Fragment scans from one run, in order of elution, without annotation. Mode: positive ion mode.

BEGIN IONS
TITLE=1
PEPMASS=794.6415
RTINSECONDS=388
777.5687 7
736.5782 47
735.5748 8
653.5441 100
652.5408 11
651.5370 8
605.5524 83
185.0766 5
184.0736 42
END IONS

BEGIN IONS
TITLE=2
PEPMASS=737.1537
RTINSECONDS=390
735.2250 5
552.5084 4
187.0811 4
186.0776 29
185.0762 42
184.0732 100
END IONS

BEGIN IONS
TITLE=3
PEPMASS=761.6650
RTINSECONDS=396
759.1614 17
523.3601 3
185.0754 41
184.9644 4
184.0730 100
125.0001 10
86.0977 4
END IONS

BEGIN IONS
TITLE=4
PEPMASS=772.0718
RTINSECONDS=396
772.0739 12
762.5895 14
761.5917 65
760.5894 51
729.4843 3
724.4973 8
723.4922 10
600.4993 5
599.4995 6
186.0761 3
185.0768 11
184.0736 100
END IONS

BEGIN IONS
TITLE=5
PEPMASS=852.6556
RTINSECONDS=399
852.6587 24
794.6078 100
653.5504 4
184.0728 11
END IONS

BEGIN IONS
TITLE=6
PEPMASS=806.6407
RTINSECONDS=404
786.6042 3
748.5865 100
665.5513 37
578.5251 4
184.0728 28
END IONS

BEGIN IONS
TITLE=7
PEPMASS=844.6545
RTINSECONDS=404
844.6509 30
786.6036 100
184.0734 11
END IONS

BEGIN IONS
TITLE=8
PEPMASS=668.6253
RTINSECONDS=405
668.6193 100
553.5164 1
553.4935 1
311.2943 12
283.2625 11
END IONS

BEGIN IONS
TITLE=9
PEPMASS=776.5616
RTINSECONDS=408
776.5710 100
774.1024 1
758.5485 3
718.5753 11
635.5408 24
591.5391 3
510.2998 3
484.2808 3
416.2929 17
390.2778 19
389.3065 1
387.2904 39
361.2740 22
186.0782 1
185.0760 3
184.0731 12
END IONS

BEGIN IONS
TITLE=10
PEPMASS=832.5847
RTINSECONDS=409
832.5927 100
774.6006 85
773.5082 11
649.5146 9
184.0728 11
END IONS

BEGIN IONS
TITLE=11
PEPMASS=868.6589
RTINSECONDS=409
868.6470 34
810.6025 100
683.5950 8
184.0730 11
END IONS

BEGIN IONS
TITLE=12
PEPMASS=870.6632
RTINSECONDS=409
870.6583 86
812.6146 100
184.0728 15
END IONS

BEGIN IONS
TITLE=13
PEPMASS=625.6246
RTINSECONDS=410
625.6235 100
608.6251 2
608.5084 7
608.3974 33
608.3707 4
590.5058 6
552.3207 11
538.5389 3
538.5135 7
520.5111 15
510.4502 8
496.2833 9
496.2591 10
495.2617 4
440.2021 3
264.2667 7
88.1123 39
59.0623 1
END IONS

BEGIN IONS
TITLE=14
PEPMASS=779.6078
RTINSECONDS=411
721.5944 100
720.5906 7
638.5590 36
184.0723 12
END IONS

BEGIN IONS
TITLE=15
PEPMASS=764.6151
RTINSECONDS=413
623.5381 26
579.5361 100
510.2957 4
389.3060 8
387.2906 53
378.2766 25
376.2614 4
184.0728 19
END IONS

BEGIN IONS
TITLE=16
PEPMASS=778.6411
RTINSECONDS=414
720.5908 100
637.5535 49
593.5539 5
415.3105 5
414.3073 5
184.0729 16
END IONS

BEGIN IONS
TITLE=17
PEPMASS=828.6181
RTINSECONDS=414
828.6153 100
770.5985 21
769.5540 5
768.5799 1
687.5927 23
643.5720 5
629.5427 7
628.5363 4
627.5344 1
604.5352 5
603.5375 1
315.2691 2
297.2584 1
184.0724 4
END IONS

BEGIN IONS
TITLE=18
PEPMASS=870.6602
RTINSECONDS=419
870.6622 84
812.6178 100
685.6040 9
184.0730 14
END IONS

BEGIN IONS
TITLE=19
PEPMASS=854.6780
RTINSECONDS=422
796.6146 100
795.6149 3
753.5508 3
713.6066 5
669.5848 4
655.5640 13
184.0733 8
END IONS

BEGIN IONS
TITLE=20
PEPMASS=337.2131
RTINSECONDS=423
295.2197 4
279.0979 6
254.1526 15
236.1420 6
216.9555 4
59.0630 100
END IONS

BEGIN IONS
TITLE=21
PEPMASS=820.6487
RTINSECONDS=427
762.6028 100
761.5391 5
679.5676 72
184.0732 22
END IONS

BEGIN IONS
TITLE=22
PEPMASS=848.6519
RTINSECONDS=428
848.6543 100
790.6229 35
789.6183 4
184.0729 14
END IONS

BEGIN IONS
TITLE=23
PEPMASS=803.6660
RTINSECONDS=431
803.6565 100
774.5457 2
760.5522 1
746.6039 1
702.5378 1
663.5724 1
662.5718 1
618.5565 1
579.5333 20
419.3035 1
418.2933 1
413.2697 3
386.2747 1
385.2714 1
225.0994 1
184.0727 16
END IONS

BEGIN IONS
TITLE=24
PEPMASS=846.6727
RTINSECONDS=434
788.6172 100
184.0732 10
END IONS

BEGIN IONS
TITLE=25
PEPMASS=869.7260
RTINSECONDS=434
869.7214 17
811.6696 100
684.6029 3
184.0731 16
END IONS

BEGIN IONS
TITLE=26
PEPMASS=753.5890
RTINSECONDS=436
751.1553 3
735.5511 11
613.5538 3
612.5438 69
611.5425 4
485.2852 12
484.2839 9
467.3348 3
393.2964 65
392.2932 71
362.2781 100
361.2744 92
308.3035 4
307.2988 5
295.3193 4
294.3160 5
269.2261 4
203.1789 5
END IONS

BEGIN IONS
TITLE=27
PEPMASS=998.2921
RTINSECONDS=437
998.2845 100
981.6080 3
963.2476 9
940.7118 6
940.6875 2
921.6144 3
720.5531 8
579.5366 6
577.1163 3
503.1174 3
503.0990 6
445.1199 15
429.0893 18
371.1038 21
355.0726 16
341.0264 10
281.0480 7
221.0733 2
END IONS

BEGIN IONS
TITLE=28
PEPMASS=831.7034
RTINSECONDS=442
831.6910 100
821.6635 1
813.6713 1
773.6511 11
773.5605 1
772.5637 1
771.5897 1
690.6127 1
632.5799 1
607.5463 1
465.3423 1
387.2831 1
184.0725 16
END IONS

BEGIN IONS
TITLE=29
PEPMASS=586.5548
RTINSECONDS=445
569.5078 9
551.4954 100
550.4927 3
315.2794 22
314.2770 30
313.2692 32
312.2620 22
311.2570 13
END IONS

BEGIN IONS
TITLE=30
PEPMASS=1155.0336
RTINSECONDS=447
1155.0227 67
589.4803 100
588.5319 96
END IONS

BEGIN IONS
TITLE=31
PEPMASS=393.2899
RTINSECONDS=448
393.2897 37
376.2578 100
302.1879 5
292.2020 4
280.1579 3
168.0379 3
151.0281 14
150.0270 23
149.0234 20
END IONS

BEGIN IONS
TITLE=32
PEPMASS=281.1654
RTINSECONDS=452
281.1645 21
207.0902 18
206.0896 8
205.0872 4
151.0277 100
150.0263 83
149.0228 50
121.0298 4
END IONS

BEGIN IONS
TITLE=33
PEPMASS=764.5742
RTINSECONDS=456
663.4591 23
607.3866 6
579.5339 100
102.1282 14
END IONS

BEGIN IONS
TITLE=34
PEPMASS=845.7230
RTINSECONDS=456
845.7224 18
787.6691 100
184.0728 16
END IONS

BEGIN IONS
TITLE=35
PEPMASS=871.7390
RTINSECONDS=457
871.7408 16
813.6862 100
184.0735 15
END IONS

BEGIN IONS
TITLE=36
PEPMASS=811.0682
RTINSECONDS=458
809.0461 4
787.6699 41
776.6019 11
752.5841 100
751.5797 82
750.5769 16
649.6274 7
648.6379 4
631.6218 5
630.6155 4
628.5898 38
627.5908 50
626.6030 4
626.5753 9
184.0730 34
END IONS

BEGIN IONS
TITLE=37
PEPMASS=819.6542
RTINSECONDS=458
790.6158 6
790.1050 5
761.5888 19
760.6187 100
636.6271 38
634.5865 18
630.6185 10
612.6109 6
606.6096 5
184.0731 12
END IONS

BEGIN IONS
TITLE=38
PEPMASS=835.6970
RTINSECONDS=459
833.0027 3
776.5928 100
652.6002 51
END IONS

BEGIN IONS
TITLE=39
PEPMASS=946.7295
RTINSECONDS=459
946.7199 100
928.7011 68
622.6155 11
604.5997 63
586.5897 9
264.2687 9
END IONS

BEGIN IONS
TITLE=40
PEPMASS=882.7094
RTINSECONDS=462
824.6467 100
683.5972 25
604.4993 26
603.4969 11
301.1408 5
184.0718 6
END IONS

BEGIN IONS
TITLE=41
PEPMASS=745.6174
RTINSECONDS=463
745.6109 100
727.6328 3
727.6088 7
727.5768 3
685.4542 3
684.5795 2
630.5677 2
604.6018 58
604.5406 4
586.5904 17
364.3552 4
264.2667 3
END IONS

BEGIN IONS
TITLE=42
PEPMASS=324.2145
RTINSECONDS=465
324.2164 100
307.2285 6
307.1782 7
282.1664 3
279.1595 48
266.1619 7
264.2622 4
241.1582 8
223.1160 10
223.1049 15
205.0914 28
181.0585 6
149.0237 56
139.0115 5
130.0861 3
121.0255 3
88.1151 4
86.0966 5
END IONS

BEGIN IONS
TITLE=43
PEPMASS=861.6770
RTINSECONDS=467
861.6823 100
858.9424 1
824.6848 1
803.6713 1
802.6126 14
774.6113 2
774.5407 1
678.6150 10
654.5561 1
633.5786 1
END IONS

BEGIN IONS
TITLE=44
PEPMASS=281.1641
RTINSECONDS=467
281.1655 25
207.0912 18
206.0896 5
205.0829 3
151.0280 100
150.0261 80
149.0226 53
123.0329 3
121.0276 4
END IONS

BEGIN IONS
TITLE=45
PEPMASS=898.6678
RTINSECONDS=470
898.6614 100
881.5806 1
840.6871 6
839.5956 14
838.6677 3
838.6340 2
838.5843 4
820.5866 1
811.6880 3
810.7018 1
810.6706 5
793.6716 3
792.7122 1
792.6677 10
715.6069 4
631.6080 1
630.6146 2
264.2646 1
END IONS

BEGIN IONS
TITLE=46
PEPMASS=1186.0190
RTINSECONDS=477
1186.0220 38
617.5126 100
591.4939 33
END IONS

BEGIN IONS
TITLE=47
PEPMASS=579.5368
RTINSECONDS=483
579.5323 30
561.5270 10
311.2594 5
301.1415 100
END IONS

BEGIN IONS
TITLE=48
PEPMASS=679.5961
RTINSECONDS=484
668.6096 23
668.5786 13
663.4966 20
663.4630 86
662.6766 10
662.4600 59
644.4222 13
623.4016 39
607.3931 37
607.3632 14
602.5948 11
581.5514 19
551.3508 12
551.3266 18
511.2518 18
262.2462 11
60.0633 8
59.0624 100
END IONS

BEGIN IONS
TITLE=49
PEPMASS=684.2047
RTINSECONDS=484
684.2039 100
489.0601 1
429.0886 27
400.9825 2
355.0704 12
341.0189 16
295.1050 1
281.0510 4
266.9991 2
221.0834 5
207.0313 3
147.0655 1
END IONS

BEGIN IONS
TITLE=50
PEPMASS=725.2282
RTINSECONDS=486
725.2349 100
666.4871 31
665.4749 25
665.4385 2
646.6297 6
643.5242 17
584.5148 5
542.4821 8
413.2903 2
365.2608 9
364.2520 14
362.2792 20
361.2707 8
335.1332 28
59.0629 9
END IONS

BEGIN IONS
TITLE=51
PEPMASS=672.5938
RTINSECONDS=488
672.5909 71
655.5660 100
654.6241 12
637.5592 29
389.3031 7
387.2892 32
313.2544 14
295.2440 4
215.1767 3
END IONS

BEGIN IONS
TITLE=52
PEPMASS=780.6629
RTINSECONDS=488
780.6705 100
763.6473 1
745.6220 2
737.5381 2
639.5670 2
618.6215 3
602.6254 2
600.6386 1
600.6076 5
588.6156 1
481.3730 1
389.3134 1
389.2959 1
282.2787 1
264.2672 12
252.2662 1
250.2519 2
184.0772 1
END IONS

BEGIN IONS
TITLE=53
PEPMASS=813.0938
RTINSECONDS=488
795.6790 12
672.6436 4
651.6356 14
650.6453 3
633.6447 17
632.6428 7
628.5615 40
628.5311 100
627.5479 16
627.5263 23
606.5587 5
374.2665 4
342.3184 4
342.3039 7
341.3076 6
207.9995 4
185.0759 5
184.0723 95
END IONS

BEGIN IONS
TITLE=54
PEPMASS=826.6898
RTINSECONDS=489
816.7074 37
815.7015 100
779.6087 8
778.6058 27
654.6252 11
184.0733 21
END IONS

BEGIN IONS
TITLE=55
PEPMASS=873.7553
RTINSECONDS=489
873.7509 21
815.7005 100
184.0722 14
END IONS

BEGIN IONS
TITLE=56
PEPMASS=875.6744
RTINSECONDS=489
875.6665 100
846.1575 4
845.6648 5
838.6827 3
837.6869 9
817.7038 57
816.6947 8
816.5956 10
815.5909 2
779.6230 2
778.6004 2
690.6451 2
184.0732 6
END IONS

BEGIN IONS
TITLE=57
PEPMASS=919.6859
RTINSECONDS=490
919.6893 100
837.6816 72
778.6101 14
654.6154 5
END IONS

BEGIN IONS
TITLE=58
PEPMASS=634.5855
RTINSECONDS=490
616.6036 100
598.5919 11
282.2790 6
264.2688 38
252.2682 3
250.2529 5
END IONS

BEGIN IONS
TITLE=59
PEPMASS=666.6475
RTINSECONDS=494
649.5686 7
648.6287 18
631.5585 13
551.5052 100
342.3095 4
END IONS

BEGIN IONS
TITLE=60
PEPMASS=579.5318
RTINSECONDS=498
579.5345 57
301.1416 100
END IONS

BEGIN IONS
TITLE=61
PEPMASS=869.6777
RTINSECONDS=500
869.6698 100
851.6817 1
834.6794 5
812.6776 1
794.6750 2
684.5996 11
683.5935 1
632.6223 1
619.5512 1
591.5316 1
301.1408 1
184.0740 1
59.0630 2
END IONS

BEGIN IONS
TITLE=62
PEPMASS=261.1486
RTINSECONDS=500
201.0602 41
201.0383 7
200.0627 40
160.0302 6
159.0301 30
158.9998 6
141.0391 8
141.0051 23
139.9982 20
137.0965 6
99.9863 38
99.9754 16
98.9771 100
END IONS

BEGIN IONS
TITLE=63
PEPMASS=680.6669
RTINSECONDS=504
680.6656 100
663.4553 28
607.3862 8
604.5986 5
551.3304 6
495.2679 5
439.2023 2
409.3318 1
264.2682 1
59.0627 15
END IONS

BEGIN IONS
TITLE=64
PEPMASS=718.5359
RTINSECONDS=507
701.6021 9
701.5167 10
603.5364 100
577.5238 24
265.2581 4
184.0726 5
71.0605 4
END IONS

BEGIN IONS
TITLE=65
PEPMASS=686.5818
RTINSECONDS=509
686.5822 100
604.5409 1
391.2838 46
279.1594 16
205.0862 4
167.0334 4
149.0228 14
END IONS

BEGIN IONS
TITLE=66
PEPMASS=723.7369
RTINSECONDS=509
706.6305 9
706.5076 42
688.6417 8
663.5045 8
663.4556 100
625.5154 16
622.6249 6
608.5784 15
608.3887 7
607.3921 29
603.5315 16
551.3328 17
551.2979 6
495.2758 18
431.3382 8
102.1268 21
88.1119 7
59.0617 7
END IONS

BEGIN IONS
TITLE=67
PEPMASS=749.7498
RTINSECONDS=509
749.7521 100
731.6692 2
691.4910 2
689.4957 2
689.4604 2
650.6522 2
648.6306 5
632.6061 4
630.6163 14
564.5167 6
564.4934 5
386.2794 3
386.2652 2
184.0779 3
102.1277 19
101.1055 2
88.1103 3
59.0651 2
END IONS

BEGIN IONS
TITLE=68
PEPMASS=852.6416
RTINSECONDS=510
834.7482 5
834.7155 13
817.6627 4
801.6551 5
793.6228 8
793.5923 7
792.5038 4
765.4620 8
711.6283 100
672.6769 7
653.5461 22
603.5442 4
579.5279 19
578.5223 13
574.5195 4
553.5178 7
551.5087 9
425.4005 10
END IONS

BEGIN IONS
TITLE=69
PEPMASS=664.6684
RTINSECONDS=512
664.6679 100
647.6699 13
647.5740 4
647.5372 2
646.6498 20
629.6131 2
629.5390 14
628.6381 3
608.3975 15
552.3326 11
551.3244 3
549.4881 30
496.2700 10
495.2702 4
440.2049 3
278.2826 3
264.2693 3
59.0629 5
END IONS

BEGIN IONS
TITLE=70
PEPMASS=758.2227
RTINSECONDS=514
758.2216 100
741.1919 1
503.1079 13
429.0882 9
415.0371 5
355.0694 5
341.0178 8
326.9660 1
295.1028 1
281.0506 16
266.9984 1
221.0829 3
207.0318 1
184.0727 1
147.0647 2
END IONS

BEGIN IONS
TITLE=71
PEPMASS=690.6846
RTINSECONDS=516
673.4866 13
575.5084 100
549.5067 5
549.4811 6
413.2669 63
301.1403 22
59.0623 19
END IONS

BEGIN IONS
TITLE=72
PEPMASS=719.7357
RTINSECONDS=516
719.7418 96
702.6212 6
702.5283 9
659.6044 5
632.6713 3
632.6405 14
621.4918 6
618.6302 7
604.5390 100
578.5247 20
463.2150 5
441.3009 10
435.4392 4
339.2844 3
265.2511 5
184.0770 3
88.1128 20
END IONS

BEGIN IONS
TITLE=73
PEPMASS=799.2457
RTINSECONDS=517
799.2499 100
782.7219 4
781.7587 3
781.6710 4
755.8465 3
740.4778 6
739.4457 4
737.4276 3
614.5829 2
614.5578 5
409.3118 3
392.2878 34
391.2843 27
279.1610 3
168.0379 2
167.0345 3
149.0229 9
59.0625 7
END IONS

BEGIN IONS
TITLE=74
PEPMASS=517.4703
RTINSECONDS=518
517.4740 100
515.8231 1
500.4459 1
481.4280 2
480.9268 4
457.2723 1
444.3817 1
434.2559 1
259.1671 1
239.0995 1
123.1163 5
81.0709 1
END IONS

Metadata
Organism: Mus musculus
Study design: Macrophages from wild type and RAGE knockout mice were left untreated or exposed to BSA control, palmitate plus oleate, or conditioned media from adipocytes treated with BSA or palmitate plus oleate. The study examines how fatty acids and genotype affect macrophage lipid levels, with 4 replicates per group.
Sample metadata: genotype: RAGE knockout; material: macrophages; treatment: adipocyte conditioned medium, BSA; method: QTOF positive mode
Title: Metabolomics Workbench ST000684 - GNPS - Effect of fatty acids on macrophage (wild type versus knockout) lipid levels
